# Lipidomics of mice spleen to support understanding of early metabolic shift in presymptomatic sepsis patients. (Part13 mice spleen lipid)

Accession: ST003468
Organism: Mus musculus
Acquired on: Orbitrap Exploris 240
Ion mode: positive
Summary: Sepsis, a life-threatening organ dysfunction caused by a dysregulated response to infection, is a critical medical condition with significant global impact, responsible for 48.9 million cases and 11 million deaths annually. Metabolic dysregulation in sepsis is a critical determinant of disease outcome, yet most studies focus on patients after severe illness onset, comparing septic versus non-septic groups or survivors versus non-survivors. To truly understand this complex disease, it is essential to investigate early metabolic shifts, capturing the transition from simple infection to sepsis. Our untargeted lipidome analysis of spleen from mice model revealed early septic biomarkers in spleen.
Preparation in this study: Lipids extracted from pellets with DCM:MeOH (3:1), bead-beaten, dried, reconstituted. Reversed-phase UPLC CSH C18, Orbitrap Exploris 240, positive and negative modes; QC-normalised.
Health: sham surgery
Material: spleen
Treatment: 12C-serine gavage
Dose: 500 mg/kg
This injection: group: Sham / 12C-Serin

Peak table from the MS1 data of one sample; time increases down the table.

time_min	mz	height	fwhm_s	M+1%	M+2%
2.15	509.345	1.8e5	5	-	-
2.15	437.219	1.7e5	8	-	-
2.15	484.229	1.7e5	7	-	-
2.16	797.476	8.7e5	5	41	18
2.16	626.484	5.4e5	4	33	-
2.16	507.407	2.4e5	3	-	-
2.16	748.489	2.3e5	3	-	-
2.16	515.161	2.2e5	6	-	-
2.16	819.459	2.0e5	7	-	-
2.16	433.210	1.7e5	4	-	-
2.18	735.485	1.9e6	4	36	37
2.18	714.473	1.7e6	5	50	14
2.18	685.520	1.6e6	5	28	-
2.18	683.544	1.4e6	4	36	-
2.18	762.504	1.4e6	3	44	-
2.18	1037.772	1.2e6	3	68	21
2.18	680.535	8.2e5	3	100	-
2.18	729.536	6.9e5	4	62	33
2.18	399.259	6.7e5	5	29	-
2.18	706.507	6.7e5	7	-	-
2.18	712.515	6.6e5	5	-	-
2.18	685.029	6.4e5	3	-	-
2.18	769.471	5.7e5	4	52	-
2.18	369.240	5.3e5	4	22	98
2.18	706.991	5.2e5	3	41	-
2.18	729.486	4.4e5	5	31	-
2.18	432.227	4.1e5	4	-	-
2.18	748.994	3.6e5	3	77	-
2.18	813.501	3.4e5	4	51	-
2.18	651.536	3.3e5	6	52	-
2.18	669.548	3.2e5	6	37	-
2.18	712.589	3.1e5	6	-	-
2.18	1036.776	3.0e5	3	-	-
2.18	408.368	3.0e5	6	32	-
2.18	413.324	2.5e5	3	-	-
2.18	342.337	2.5e5	5	-	-
2.18	891.103	2.3e5	3	102	-
2.18	913.632	2.3e5	3	113	-
2.18	350.256	2.1e5	5	-	-
2.18	688.525	2.1e5	3	-	-
2.18	517.393	1.8e5	3	-	-
2.19	331.284	1.7e6	5	23	-
2.19	704.585	6.1e5	5	37	-
2.19	798.425	5.1e5	5	52	19
2.19	447.099	3.6e5	5	35	22
2.19	709.542	2.6e5	7	-	-
2.19	239.237	2.0e5	3	-	-
2.20	499.189	5.4e5	7	28	-
2.20	425.222	3.0e5	7	36	-
2.20	815.477	2.7e5	5	30	-
2.20	736.453	2.5e5	6	-	-
2.20	601.440	1.9e5	6	-	-
2.21	483.226	6.5e5	8	-	-
2.21	597.116	2.5e5	5	47	-
2.21	791.454	2.1e5	7	-	-
2.21	820.408	1.8e5	4	-	-
2.22	614.143	3.0e5	5	-	-
2.22	615.144	2.1e5	5	59	-
2.23	714.605	1.5e6	4	44	14
2.23	228.196	1.0e6	3	15	-
2.23	408.308	8.3e5	4	25	-
2.23	582.457	7.2e5	5	32	-
2.23	728.623	4.7e5	3	-	-
2.23	579.427	2.4e5	4	64	-
2.23	226.180	2.4e5	3	-	-
2.23	211.169	2.4e5	3	-	-
2.23	567.176	2.3e5	6	-	-
2.23	727.598	2.0e5	3	-	-
2.23	424.283	1.9e5	4	-	-
2.24	742.636	1.9e6	4	43	10
2.24	431.384	9.9e5	3	23	-
2.24	540.124	7.7e5	7	44	30
2.24	448.185	7.5e5	4	28	15
2.24	459.416	7.5e5	3	31	-
2.24	445.400	4.6e5	3	36	-
2.24	476.216	4.4e5	5	-	-
2.24	505.086	4.4e5	4	52	27
2.24	713.611	3.7e5	3	-	-
2.24	741.640	3.5e5	5	-	-
2.24	347.315	3.2e5	4	-	-
2.24	250.178	2.4e5	5	-	-
2.24	477.217	2.4e5	4	-	-
2.24	375.095	2.1e5	4	-	-
2.24	468.389	1.9e5	48	38	-
2.25	523.097	5.2e5	6	53	-
2.25	778.673	2.5e5	3	53	-
2.25	389.397	1.8e5	41	-	-
2.26	557.414	2.8e5	5	55	-
2.26	484.417	2.2e5	4	-	-
2.27	690.141	5.2e5	5	69	62
2.27	568.156	2.7e5	5	55	26
2.27	718.172	2.3e5	3	65	-
2.27	283.175	1.7e5	48	-	-
2.28	538.431	6.0e5	4	35	-
2.28	525.095	2.3e5	5	-	-
2.30	510.392	3.0e5	5	32	-
2.31	538.387	3.4e5	5	30	-
2.34	466.330	4.3e5	5	25	-
2.34	725.278	4.1e5	4	56	29
2.35	424.415	9.8e5	4	31	5
